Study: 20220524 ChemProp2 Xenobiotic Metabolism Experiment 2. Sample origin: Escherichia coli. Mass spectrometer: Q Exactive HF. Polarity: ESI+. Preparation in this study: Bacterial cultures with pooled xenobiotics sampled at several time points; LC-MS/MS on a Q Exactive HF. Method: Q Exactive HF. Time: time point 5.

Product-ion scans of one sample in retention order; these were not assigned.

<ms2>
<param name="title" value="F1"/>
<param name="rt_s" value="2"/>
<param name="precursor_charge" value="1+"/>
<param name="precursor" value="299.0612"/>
<mz_array>73.0474 91.0577 196.0648 218.1216 227.0393 268.9961 283.0488 285.0276 299.0618</mz_array>
<intensity_array>10 28 8 7 10 40 12 100 54</intensity_array>
</ms2>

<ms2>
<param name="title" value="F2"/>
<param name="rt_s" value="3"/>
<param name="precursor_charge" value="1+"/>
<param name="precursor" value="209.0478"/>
<mz_array>91.0578 125.0820 167.0557 192.9828 209.0474</mz_array>
<intensity_array>17 100 18 17 82</intensity_array>
</ms2>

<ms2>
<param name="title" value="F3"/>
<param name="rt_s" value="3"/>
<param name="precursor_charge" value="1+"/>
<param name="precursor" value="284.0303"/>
<mz_array>73.0471 91.0575 93.0546 119.9340 146.8154 224.8036 267.9991 269.9768 270.0001</mz_array>
<intensity_array>36 27 19 13 11 22 17 100 69</intensity_array>
</ms2>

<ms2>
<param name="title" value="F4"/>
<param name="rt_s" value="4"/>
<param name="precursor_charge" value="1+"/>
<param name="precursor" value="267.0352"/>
<mz_array>73.0474 91.0577 125.1236 136.1694 139.0763 220.2814 227.0221 229.0011 247.0125 250.9737 252.9821 265.0204</mz_array>
<intensity_array>54 100 5 5 5 28 12 31 9 6 23 12</intensity_array>
</ms2>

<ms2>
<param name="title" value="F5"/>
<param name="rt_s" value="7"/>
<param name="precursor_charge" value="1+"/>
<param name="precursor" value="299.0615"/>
<mz_array>53.0060 66.9147 73.0474 76.0878 91.0578 227.0390 268.9963 285.0282 299.0611</mz_array>
<intensity_array>6 7 18 7 23 10 33 100 47</intensity_array>
</ms2>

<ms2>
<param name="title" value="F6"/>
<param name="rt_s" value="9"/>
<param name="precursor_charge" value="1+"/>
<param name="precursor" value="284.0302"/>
<mz_array>52.9121 73.0472 91.0573 93.0544 112.9344 179.1318 185.0215 224.8159 269.9766 269.9992</mz_array>
<intensity_array>9 13 35 18 12 11 12 25 100 62</intensity_array>
</ms2>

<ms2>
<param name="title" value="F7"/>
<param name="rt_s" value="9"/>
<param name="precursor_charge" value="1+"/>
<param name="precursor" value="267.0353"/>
<mz_array>73.0474 91.0578 91.9567 93.0368 222.9787 223.0281 227.0211 229.0012 247.0116 252.9836 265.0207 267.0345</mz_array>
<intensity_array>54 100 5 6 14 6 8 29 8 20 7 15</intensity_array>
</ms2>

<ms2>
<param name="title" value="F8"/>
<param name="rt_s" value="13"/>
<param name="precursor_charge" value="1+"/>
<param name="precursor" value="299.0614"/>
<mz_array>73.0473 91.0579 93.0547 117.0994 174.7996 196.1847 227.0391 267.0214 268.9966 283.0503 285.0276 299.0612</mz_array>
<intensity_array>14 34 8 7 7 7 8 8 43 13 100 53</intensity_array>
</ms2>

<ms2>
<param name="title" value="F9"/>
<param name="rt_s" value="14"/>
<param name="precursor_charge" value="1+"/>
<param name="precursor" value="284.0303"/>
<mz_array>73.0473 91.0576 92.0567 130.9855 201.8216 224.8143 258.8981 268.0240 268.9987 269.9767 269.9990</mz_array>
<intensity_array>24 38 17 11 12 21 11 11 19 100 75</intensity_array>
</ms2>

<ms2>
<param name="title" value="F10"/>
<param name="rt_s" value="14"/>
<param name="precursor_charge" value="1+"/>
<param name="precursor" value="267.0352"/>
<mz_array>73.0473 89.9073 91.0579 222.9934 225.0423 227.0228 229.0018 247.0128 252.9836 265.0166 267.0321</mz_array>
<intensity_array>54 5 100 16 7 10 21 10 21 10 13</intensity_array>
</ms2>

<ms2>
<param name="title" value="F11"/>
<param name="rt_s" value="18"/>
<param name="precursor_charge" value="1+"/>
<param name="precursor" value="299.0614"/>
<mz_array>73.0472 73.8808 77.9355 91.0578 93.0551 268.9966 285.0279 299.0622</mz_array>
<intensity_array>15 7 7 27 9 37 100 50</intensity_array>
</ms2>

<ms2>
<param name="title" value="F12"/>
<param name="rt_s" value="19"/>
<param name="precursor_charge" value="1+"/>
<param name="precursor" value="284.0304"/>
<mz_array>73.0473 74.0468 91.0575 92.0569 93.0544 224.8045 267.9958 269.9765 269.9993</mz_array>
<intensity_array>23 14 31 15 22 18 16 100 66</intensity_array>
</ms2>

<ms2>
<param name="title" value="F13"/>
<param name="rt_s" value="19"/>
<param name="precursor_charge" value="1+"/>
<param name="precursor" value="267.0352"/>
<mz_array>73.0474 91.0578 99.0626 222.9842 227.0214 229.0011 252.9825 265.0203 267.0354</mz_array>
<intensity_array>56 100 5 16 7 26 18 12 14</intensity_array>
</ms2>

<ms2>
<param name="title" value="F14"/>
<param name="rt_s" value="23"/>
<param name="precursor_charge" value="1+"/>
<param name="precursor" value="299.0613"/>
<mz_array>59.0029 73.0473 76.9558 91.0577 224.8013 225.0407 227.0402 227.9424 268.9971 283.0504 285.0279 299.0621</mz_array>
<intensity_array>6 12 7 22 16 7 11 7 38 12 100 47</intensity_array>
</ms2>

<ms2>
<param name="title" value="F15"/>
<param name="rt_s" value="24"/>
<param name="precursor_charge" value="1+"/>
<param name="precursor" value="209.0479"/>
<mz_array>58.9177 91.0578 122.1108 125.0821 207.0331 209.0470</mz_array>
<intensity_array>20 30 21 66 25 100</intensity_array>
</ms2>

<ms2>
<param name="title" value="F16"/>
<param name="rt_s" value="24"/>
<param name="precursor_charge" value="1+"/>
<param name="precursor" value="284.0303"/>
<mz_array>57.0491 73.0475 91.0579 92.0569 93.0552 124.9770 224.8092 267.9958 268.0242 269.9779 270.0011</mz_array>
<intensity_array>8 19 38 12 10 10 18 13 11 100 48</intensity_array>
</ms2>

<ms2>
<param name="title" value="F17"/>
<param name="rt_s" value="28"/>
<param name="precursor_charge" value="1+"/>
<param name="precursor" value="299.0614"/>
<mz_array>73.0475 86.9396 91.0578 117.8630 144.1904 212.1374 223.1598 225.1603 227.0410 268.9967 283.0514 285.0281 299.0615</mz_array>
<intensity_array>15 7 26 7 7 7 19 7 14 39 10 100 37</intensity_array>
</ms2>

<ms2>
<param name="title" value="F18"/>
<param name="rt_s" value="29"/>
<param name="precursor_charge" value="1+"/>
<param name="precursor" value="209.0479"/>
<mz_array>125.0823 207.0330 209.0482</mz_array>
<intensity_array>74 22 100</intensity_array>
</ms2>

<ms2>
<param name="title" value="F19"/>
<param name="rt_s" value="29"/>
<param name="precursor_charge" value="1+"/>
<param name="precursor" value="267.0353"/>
<mz_array>73.0473 91.0579 225.0425 227.0217 229.0021 247.0127 252.9833 265.0219 267.0320</mz_array>
<intensity_array>57 100 9 10 24 7 17 9 12</intensity_array>
</ms2>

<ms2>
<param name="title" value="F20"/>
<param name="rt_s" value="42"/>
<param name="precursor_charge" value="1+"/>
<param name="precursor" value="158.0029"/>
<mz_array>72.0813 78.9976 97.0080 106.9923 113.0598 125.0026</mz_array>
<intensity_array>5 9 35 22 5 100</intensity_array>
</ms2>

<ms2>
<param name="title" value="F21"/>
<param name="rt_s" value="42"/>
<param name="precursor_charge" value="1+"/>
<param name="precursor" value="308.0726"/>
<mz_array>80.9482 85.9305 224.8123 265.0647 308.0717</mz_array>
<intensity_array>18 5 11 7 100</intensity_array>
</ms2>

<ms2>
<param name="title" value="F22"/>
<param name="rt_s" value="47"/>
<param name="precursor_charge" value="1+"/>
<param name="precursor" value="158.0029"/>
<mz_array>72.0814 78.9975 97.0080 106.9922 113.0598 125.0026</mz_array>
<intensity_array>5 8 34 20 4 100</intensity_array>
</ms2>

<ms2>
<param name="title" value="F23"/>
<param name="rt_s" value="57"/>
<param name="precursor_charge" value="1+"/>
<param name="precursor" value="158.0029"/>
<mz_array>72.0813 78.9975 97.0080 106.9922 113.0597 125.0026 130.0650</mz_array>
<intensity_array>4 8 37 21 4 100 7</intensity_array>
</ms2>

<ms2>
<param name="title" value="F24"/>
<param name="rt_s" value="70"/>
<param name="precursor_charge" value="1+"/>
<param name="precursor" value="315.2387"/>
<mz_array>57.0706 74.0969 224.8107 225.1224 303.0461</mz_array>
<intensity_array>11 100 12 7 9</intensity_array>
</ms2>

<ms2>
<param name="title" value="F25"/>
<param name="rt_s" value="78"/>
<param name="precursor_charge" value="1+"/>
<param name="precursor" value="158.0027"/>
<mz_array>72.0812 78.9975 97.0079 106.9922 113.0598 125.0026</mz_array>
<intensity_array>5 9 35 23 5 100</intensity_array>
</ms2>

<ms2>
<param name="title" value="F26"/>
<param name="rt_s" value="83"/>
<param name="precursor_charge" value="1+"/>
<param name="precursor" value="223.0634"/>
<mz_array>54.0391 91.0576 142.1637 180.0806 195.0921 207.0331 209.0120 217.8627 217.8897 223.0637</mz_array>
<intensity_array>12 29 12 18 16 13 20 100 29 43</intensity_array>
</ms2>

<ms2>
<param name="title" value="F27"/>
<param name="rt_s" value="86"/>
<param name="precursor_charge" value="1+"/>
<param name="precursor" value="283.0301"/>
<mz_array>82.0354 95.8839 268.9738</mz_array>
<intensity_array>10 9 100</intensity_array>
</ms2>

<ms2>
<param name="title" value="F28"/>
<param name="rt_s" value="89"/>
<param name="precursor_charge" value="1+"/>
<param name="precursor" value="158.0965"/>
<mz_array>55.9349 72.0814 78.9975 97.0079 106.9921 113.0599 125.0026 158.0963</mz_array>
<intensity_array>5 7 8 39 19 6 100 66</intensity_array>
</ms2>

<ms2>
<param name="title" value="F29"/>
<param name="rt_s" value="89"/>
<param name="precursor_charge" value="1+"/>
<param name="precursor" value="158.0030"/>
<mz_array>72.0814 78.9975 97.0080 106.9921 113.0598 125.0026</mz_array>
<intensity_array>6 10 35 23 6 100</intensity_array>
</ms2>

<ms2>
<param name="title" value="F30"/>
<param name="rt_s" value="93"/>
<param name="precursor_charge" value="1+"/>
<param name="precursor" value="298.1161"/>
<mz_array>70.0657 130.0646 132.0811 160.0547 176.8898 218.2747 220.7965 229.1122 248.9494 257.1074 272.0766 275.1178 284.0307 298.1140</mz_array>
<intensity_array>7 8 8 35 5 5 27 16 6 19 15 100 13 76</intensity_array>
</ms2>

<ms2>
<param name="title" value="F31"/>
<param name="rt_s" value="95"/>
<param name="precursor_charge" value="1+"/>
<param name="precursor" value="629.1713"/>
<mz_array>62.9024 204.9985 224.8538 238.2790 323.0535 341.0601 359.0711 369.0544 409.8858 601.1761</mz_array>
<intensity_array>4 5 8 5 5 21 100 31 6 20</intensity_array>
</ms2>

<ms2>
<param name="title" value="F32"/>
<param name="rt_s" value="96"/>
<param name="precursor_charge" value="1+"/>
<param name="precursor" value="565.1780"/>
<mz_array>190.8533 219.7816 219.8086 303.3324 323.0710 341.0620 359.0711 369.0561 432.3475 468.7725 479.8677 519.1697 537.1824</mz_array>
<intensity_array>5 19 12 9 7 27 100 20 4 5 5 12 30</intensity_array>
</ms2>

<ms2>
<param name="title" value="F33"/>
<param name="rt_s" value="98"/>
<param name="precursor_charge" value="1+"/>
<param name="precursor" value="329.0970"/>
<mz_array>62.9537 122.8356 194.0527 240.0590 255.0974 301.1012 319.1136 321.7215 329.0976</mz_array>
<intensity_array>4 5 7 14 7 15 100 5 68</intensity_array>
</ms2>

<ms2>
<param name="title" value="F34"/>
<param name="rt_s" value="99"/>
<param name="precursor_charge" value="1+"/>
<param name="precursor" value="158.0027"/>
<mz_array>78.9974 97.0079 106.9922 125.0025</mz_array>
<intensity_array>9 35 22 100</intensity_array>
</ms2>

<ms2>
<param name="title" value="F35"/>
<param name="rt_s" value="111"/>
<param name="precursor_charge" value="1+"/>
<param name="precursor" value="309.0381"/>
<mz_array>80.9484 133.8623 163.0860 168.0134 198.0063 233.0384 235.0191 261.0338 279.0451 309.0380</mz_array>
<intensity_array>9 5 10 9 6 6 10 7 39 100</intensity_array>
</ms2>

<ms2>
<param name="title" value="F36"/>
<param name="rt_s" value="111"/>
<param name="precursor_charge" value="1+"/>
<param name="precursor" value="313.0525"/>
<mz_array>84.9600 102.9704 193.2205 224.8324 237.0550 255.0650 267.2336 273.0760 285.0581 303.0682</mz_array>
<intensity_array>14 5 5 10 13 61 6 13 59 100</intensity_array>
</ms2>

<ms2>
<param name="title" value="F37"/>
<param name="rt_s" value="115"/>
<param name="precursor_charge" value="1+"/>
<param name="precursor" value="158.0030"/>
<mz_array>72.0814 78.9975 97.0080 106.9922 113.0600 125.0026</mz_array>
<intensity_array>5 9 38 21 6 100</intensity_array>
</ms2>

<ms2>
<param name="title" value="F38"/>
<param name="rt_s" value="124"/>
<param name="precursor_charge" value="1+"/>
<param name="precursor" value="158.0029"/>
<mz_array>78.9975 97.0079 106.9922 113.0599 125.0026</mz_array>
<intensity_array>9 38 23 4 100</intensity_array>
</ms2>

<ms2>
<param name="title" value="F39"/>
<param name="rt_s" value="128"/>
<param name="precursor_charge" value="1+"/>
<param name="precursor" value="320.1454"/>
<mz_array>70.0656 71.0286 193.1337 240.0591 251.1237 269.1333 272.8361 279.1182 287.1447 297.1299 303.3282 305.1000 315.1397 320.1423</mz_array>
<intensity_array>5 5 28 6 6 25 4 10 54 100 8 7 72 5</intensity_array>
</ms2>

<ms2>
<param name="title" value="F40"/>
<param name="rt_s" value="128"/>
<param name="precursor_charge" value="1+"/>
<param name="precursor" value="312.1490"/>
<mz_array>70.0657 158.0390 160.0547 224.8207 243.1286 253.1134 268.0821 271.1225 286.0917 289.1335 289.1702 312.1492</mz_array>
<intensity_array>6 6 25 4 11 4 4 16 9 100 5 14</intensity_array>
</ms2>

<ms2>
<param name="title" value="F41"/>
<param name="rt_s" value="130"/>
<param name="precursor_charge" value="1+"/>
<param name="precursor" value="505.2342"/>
<mz_array>84.9602 102.9706 218.1984 267.1010 285.1116 295.0944 303.1220 313.1065 331.1171 336.1222</mz_array>
<intensity_array>53 10 16 4 34 8 26 100 39 5</intensity_array>
</ms2>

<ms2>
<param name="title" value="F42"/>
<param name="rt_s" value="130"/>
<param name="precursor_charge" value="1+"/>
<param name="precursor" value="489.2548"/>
<mz_array>193.1335 224.8400 251.1239 254.1211 269.1357 279.1203 287.1447 297.1291 315.1396 320.1422 461.2591 479.2696 489.2580</mz_array>
<intensity_array>24 8 9 5 14 8 32 100 81 5 5 10 5</intensity_array>
</ms2>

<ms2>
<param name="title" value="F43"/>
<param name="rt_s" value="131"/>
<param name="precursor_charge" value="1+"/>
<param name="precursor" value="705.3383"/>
<mz_array>74.9312 224.8234 285.0773 285.1121 303.0774 303.1216 321.0886 339.0978 477.2367 495.2004 513.2111</mz_array>
<intensity_array>8 6 5 55 13 55 100 7 20 5 18</intensity_array>
</ms2>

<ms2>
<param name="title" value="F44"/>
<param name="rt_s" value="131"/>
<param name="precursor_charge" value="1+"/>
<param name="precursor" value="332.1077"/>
<mz_array>70.0658 73.0802 137.0707 165.9960 168.0133 224.8208 235.0188 251.0130 253.0295 291.0819 309.0921 332.1081</mz_array>
<intensity_array>7 5 45 5 25 9 31 17 96 18 100 10</intensity_array>
</ms2>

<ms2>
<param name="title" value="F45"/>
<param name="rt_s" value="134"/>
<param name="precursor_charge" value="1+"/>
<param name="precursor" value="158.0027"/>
<mz_array>72.0812 78.9976 97.0079 106.9922 113.0596 125.0026</mz_array>
<intensity_array>4 10 37 23 5 100</intensity_array>
</ms2>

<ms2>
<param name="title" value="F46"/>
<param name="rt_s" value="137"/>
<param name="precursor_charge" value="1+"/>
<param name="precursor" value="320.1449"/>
<mz_array>107.0478 193.1330 209.9952 224.8352 229.0636 261.1655 269.1341 272.7059 279.1193 287.1445 297.1292 315.1394</mz_array>
<intensity_array>5 27 5 11 7 6 22 5 8 56 100 65</intensity_array>
</ms2>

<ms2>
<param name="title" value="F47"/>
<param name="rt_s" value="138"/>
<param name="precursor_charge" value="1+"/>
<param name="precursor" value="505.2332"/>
<mz_array>84.9601 102.9709 224.8955 285.1122 295.0970 303.1226 313.1067 313.1487 331.1169</mz_array>
<intensity_array>79 9 7 40 13 27 100 6 40</intensity_array>
</ms2>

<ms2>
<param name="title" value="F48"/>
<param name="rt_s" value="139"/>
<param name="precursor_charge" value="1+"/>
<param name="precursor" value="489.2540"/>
<mz_array>114.9514 193.1335 224.8459 251.1221 254.1230 265.1510 269.1346 279.1220 287.1450 297.1291 315.1399 378.4333 479.2691 489.2569</mz_array>
<intensity_array>5 21 11 6 8 5 17 6 37 100 77 5 14 6</intensity_array>
</ms2>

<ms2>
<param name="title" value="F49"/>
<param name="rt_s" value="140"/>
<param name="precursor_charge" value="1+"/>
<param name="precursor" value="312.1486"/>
<mz_array>74.0965 158.0398 160.0547 224.8303 229.0759 243.1272 253.1116 269.1079 271.1212 286.0926 287.1172 289.1331 303.3434 312.1479</mz_array>
<intensity_array>6 7 21 8 5 6 7 21 10 5 9 100 4 13</intensity_array>
</ms2>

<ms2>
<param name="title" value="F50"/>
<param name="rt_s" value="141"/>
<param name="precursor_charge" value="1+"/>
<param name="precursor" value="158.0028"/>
<mz_array>72.0815 78.9976 97.0080 106.9922 113.0600 125.0026</mz_array>
<intensity_array>5 9 35 24 4 100</intensity_array>
</ms2>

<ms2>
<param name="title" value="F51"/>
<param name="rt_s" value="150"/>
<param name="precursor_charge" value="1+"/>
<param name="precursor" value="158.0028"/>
<mz_array>78.9976 97.0080 106.9923 125.0026 130.0652</mz_array>
<intensity_array>10 37 23 100 17</intensity_array>
</ms2>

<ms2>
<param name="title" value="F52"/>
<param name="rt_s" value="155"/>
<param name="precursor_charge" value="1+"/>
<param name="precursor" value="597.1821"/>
<mz_array>217.7989 343.0765 353.0605 371.0720 569.1880</mz_array>
<intensity_array>5 100 15 5 12</intensity_array>
</ms2>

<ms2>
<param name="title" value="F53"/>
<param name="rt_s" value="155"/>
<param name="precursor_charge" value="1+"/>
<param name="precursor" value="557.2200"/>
<mz_array>224.8380 285.1084 303.1186 313.1030 321.1292 331.1132 354.1310</mz_array>
<intensity_array>5 5 67 100 28 49 6</intensity_array>
</ms2>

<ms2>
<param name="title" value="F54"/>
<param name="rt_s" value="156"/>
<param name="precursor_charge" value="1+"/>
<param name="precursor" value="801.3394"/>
<mz_array>218.1961 303.1191 313.1032 321.1313 331.1138 349.1263</mz_array>
<intensity_array>26 38 100 12 45 4</intensity_array>
</ms2>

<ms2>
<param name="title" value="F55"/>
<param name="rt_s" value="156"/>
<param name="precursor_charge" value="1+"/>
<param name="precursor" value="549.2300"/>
<mz_array>61.0238 61.0270 224.8394 277.1121 305.1073 323.1170 341.0801 394.1588 457.2191 485.2122 503.2234 513.2098 531.2182 549.2283</mz_array>
<intensity_array>4 2 5 4 4 12 3 2 6 11 7 7 23 100</intensity_array>
</ms2>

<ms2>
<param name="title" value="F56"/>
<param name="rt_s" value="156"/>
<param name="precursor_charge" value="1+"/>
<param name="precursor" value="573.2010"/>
<mz_array>283.0760 301.0857 319.0964 324.1009 329.0809 347.0893</mz_array>
<intensity_array>8 100 57 4 33 11</intensity_array>
</ms2>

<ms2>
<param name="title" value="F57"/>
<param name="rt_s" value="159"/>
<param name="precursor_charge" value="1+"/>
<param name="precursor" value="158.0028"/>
<mz_array>78.9976 97.0079 106.9923 125.0026</mz_array>
<intensity_array>9 37 22 100</intensity_array>
</ms2>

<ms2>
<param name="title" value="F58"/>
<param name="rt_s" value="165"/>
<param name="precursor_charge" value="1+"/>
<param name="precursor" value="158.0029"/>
<mz_array>72.0814 78.9975 97.0079 106.9922 125.0026 148.0183</mz_array>
<intensity_array>4 10 38 23 100 4</intensity_array>
</ms2>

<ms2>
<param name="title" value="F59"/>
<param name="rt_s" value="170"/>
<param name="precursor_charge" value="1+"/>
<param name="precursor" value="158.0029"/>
<mz_array>72.0813 78.9976 97.0079 106.9922 125.0026</mz_array>
<intensity_array>4 9 36 24 100</intensity_array>
</ms2>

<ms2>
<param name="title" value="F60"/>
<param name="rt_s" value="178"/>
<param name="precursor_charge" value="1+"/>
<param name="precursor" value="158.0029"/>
<mz_array>72.0815 78.9975 97.0080 106.9922 125.0026 148.0177</mz_array>
<intensity_array>5 9 35 21 100 4</intensity_array>
</ms2>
